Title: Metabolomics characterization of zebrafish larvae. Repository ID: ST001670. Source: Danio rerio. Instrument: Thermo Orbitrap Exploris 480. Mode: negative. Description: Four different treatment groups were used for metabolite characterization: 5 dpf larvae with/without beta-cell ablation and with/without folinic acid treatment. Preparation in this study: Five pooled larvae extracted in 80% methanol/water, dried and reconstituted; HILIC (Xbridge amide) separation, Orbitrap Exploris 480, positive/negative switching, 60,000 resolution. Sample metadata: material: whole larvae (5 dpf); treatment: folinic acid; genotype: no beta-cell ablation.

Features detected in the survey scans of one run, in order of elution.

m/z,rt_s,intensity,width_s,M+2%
494.948,548,7.7e4,9,-
503.852,548,7.3e4,6,-
405.875,548,6.8e4,11,-
785.791,548,6.1e4,3,-
746.851,549,5.5e5,8,-
337.927,549,4.9e5,10,-
435.905,549,4.4e5,8,-
629.860,549,4.2e5,9,-
842.829,549,3.7e5,7,-
535.885,549,3.4e5,10,-
517.868,549,2.9e5,8,-
533.882,549,2.7e5,8,-
633.862,549,2.6e5,9,-
830.814,549,1.8e5,10,-
620.843,549,1.5e5,9,-
731.838,549,1.4e5,9,-
440.903,549,1.4e5,9,-
323.912,549,1.2e5,9,-
538.880,549,1.1e5,9,-
157.004,549,7.0e4,5,-
884.762,549,5.9e4,9,-
845.832,549,5.2e4,8,-
408.875,549,1.7e5,11,-
336.933,550,2.0e5,10,-
102.020,550,1.3e5,3,-
519.866,550,8.2e4,9,-
121.016,550,6.1e4,4,-
146.035,550,5.6e4,12,-
83.025,551,4.8e5,3,-
109.041,551,2.1e5,5,-
95.025,551,1.5e5,5,-
130.958,551,1.2e5,19,-
111.020,551,1.1e5,3,-
92.025,551,8.3e4,7,-
80.002,551,8.2e4,20,-
86.025,551,7.9e4,8,-
156.976,551,1.4e5,6,-
718.820,551,1.0e5,8,-
506.852,551,9.6e4,11,-
342.925,551,8.8e4,12,-
521.867,551,8.5e4,9,-
730.837,552,5.4e5,9,-
732.836,552,3.6e5,7,19
618.844,552,3.1e5,11,-
844.828,552,3.1e5,8,-
551.901,552,2.6e5,9,-
326.912,552,2.4e5,11,-
339.923,552,2.2e5,9,-
716.822,552,2.0e5,9,-
745.856,552,1.9e5,9,-
522.866,552,1.9e5,10,-
630.902,552,1.5e5,4,-
423.886,552,1.4e5,9,-
747.854,552,1.3e5,8,-
325.908,552,1.3e5,9,-
241.948,552,1.2e5,11,-
770.772,552,1.2e5,9,-
239.951,552,8.8e4,10,-
252.039,552,8.4e4,4,-
71.876,552,8.2e4,3,-
728.880,552,8.1e4,8,-
574.818,552,7.8e4,14,-
816.797,552,7.2e4,8,-
846.826,552,6.5e4,9,-
145.969,553,7.4e4,5,-
166.987,553,6.6e4,10,-
738.539,553,6.0e4,5,-
321.914,553,5.7e5,11,-
237.953,553,5.2e5,10,-
201.017,553,5.2e5,8,-
119.035,553,3.5e5,13,-
122.960,553,3.4e5,11,-
506.888,553,3.3e5,5,-
356.940,553,2.9e5,11,-
828.814,553,2.6e5,9,-
194.947,553,2.6e5,5,-
686.811,553,2.3e5,5,-
672.796,553,1.5e5,5,-
784.788,553,1.5e5,11,-
508.886,553,1.4e5,7,-
434.910,553,1.3e5,11,-
158.970,553,1.1e5,4,-
428.856,553,1.0e5,12,-
396.971,553,9.9e4,11,-
450.962,553,9.5e4,8,-
160.993,553,7.8e4,11,-
396.894,553,7.8e4,6,-
813.797,553,6.8e4,8,-
212.957,553,5.6e4,13,-
702.805,553,5.4e4,11,-
454.899,553,5.3e4,8,-
310.934,554,5.4e5,5,-
434.948,554,4.8e5,8,-
532.925,554,2.3e5,12,-
394.896,554,2.1e5,13,-
296.919,554,1.6e5,20,-
436.945,554,1.5e5,7,-
452.902,554,1.5e5,11,-
688.809,554,1.5e5,13,-
330.880,554,1.4e5,7,-
588.834,554,1.4e5,7,-
492.873,554,1.3e5,18,-
882.765,554,1.1e5,11,-
312.933,554,1.0e5,7,-
604.865,554,9.6e4,14,-
616.886,554,9.5e4,7,-
114.980,554,8.5e4,8,-
526.833,554,8.0e4,12,-
390.901,554,7.9e4,14,-
97.978,555,5.7e4,15,-
132.947,555,6.8e4,14,-
91.030,555,6.2e4,5,-
112.015,555,4.9e4,16,-
550.877,557,5.6e4,5,-
85.004,557,5.8e5,5,-
292.924,559,7.6e4,21,-
106.041,559,7.5e4,6,-
202.066,559,5.8e4,4,-
294.903,560,6.7e4,7,-
92.012,561,7.2e4,5,-
154.062,563,4.6e5,9,-
112.986,563,2.8e5,3,-
142.020,563,2.1e5,2,-
109.986,563,1.8e5,2,-
420.932,563,1.7e5,7,-
308.940,563,9.2e4,5,-
392.938,563,7.2e4,6,-
96.970,564,4.4e5,11,-
406.917,564,5.2e4,7,-
322.955,564,3.7e5,5,-
75.009,564,1.7e5,9,-
88.004,564,1.6e5,24,-
98.025,564,1.3e5,5,-
516.951,564,1.3e5,4,-
106.041,564,1.2e5,3,-
502.936,564,9.9e4,4,-
109.041,564,8.2e4,5,-
362.948,564,7.1e4,4,-
319.956,564,7.0e4,5,-
324.953,564,5.3e4,8,-
92.025,564,5.3e4,4,-
422.931,564,5.0e4,6,-
276.950,564,5.0e4,14,-
418.974,565,4.8e5,5,17
404.958,565,3.3e5,6,-
224.978,565,3.2e5,10,-
376.964,565,1.2e5,4,-
141.023,565,1.0e5,4,-
240.992,565,8.1e4,12,-
210.963,565,6.5e4,5,-
292.966,566,2.2e5,11,45
486.962,566,1.6e5,7,-
458.967,566,8.6e4,7,-
202.091,566,6.2e4,3,-
298.932,566,6.0e4,15,-
598.953,566,5.9e4,4,-
264.971,566,5.9e4,14,-
472.946,566,5.8e4,8,-
444.951,566,5.3e4,6,-
568.964,566,1.2e5,9,-
390.943,566,9.3e4,6,-
360.953,567,5.7e4,5,-
442.956,567,5.4e4,9,-
103.015,568,1.8e5,69,-
194.989,568,3.5e5,12,-
178.973,568,2.6e5,17,-
374.969,568,2.4e5,11,-
113.981,568,2.3e5,12,-
210.000,568,1.9e5,7,-
248.997,568,1.3e5,10,-
239.997,568,8.1e4,11,-
116.973,568,5.5e4,7,-
186.046,568,5.2e4,13,-
277.987,568,5.0e4,7,-
567.006,569,5.1e5,4,9
206.005,569,4.4e5,8,-
440.998,569,3.6e5,7,-
345.016,569,3.2e5,4,-
181.009,569,3.1e5,10,-
552.990,569,3.1e5,5,-
633.035,569,3.1e5,5,-
263.013,569,3.1e5,7,-
288.008,569,3.0e5,6,-
619.020,569,2.7e5,5,-
649.009,569,2.5e5,4,-
500.977,569,2.2e5,7,-
523.001,569,2.2e5,7,-
634.993,569,1.9e5,5,-
456.972,569,1.8e5,9,-
370.011,569,1.6e5,4,-
427.019,569,1.5e5,7,-
582.980,569,1.4e5,7,-
349.049,569,1.4e5,7,-
331.000,569,1.3e5,8,-
538.975,569,1.2e5,7,-
701.022,569,1.2e5,4,-
260.976,569,1.1e5,13,-
715.037,569,1.1e5,4,-
110.981,569,1.1e5,10,-
303.982,569,1.0e5,10,-
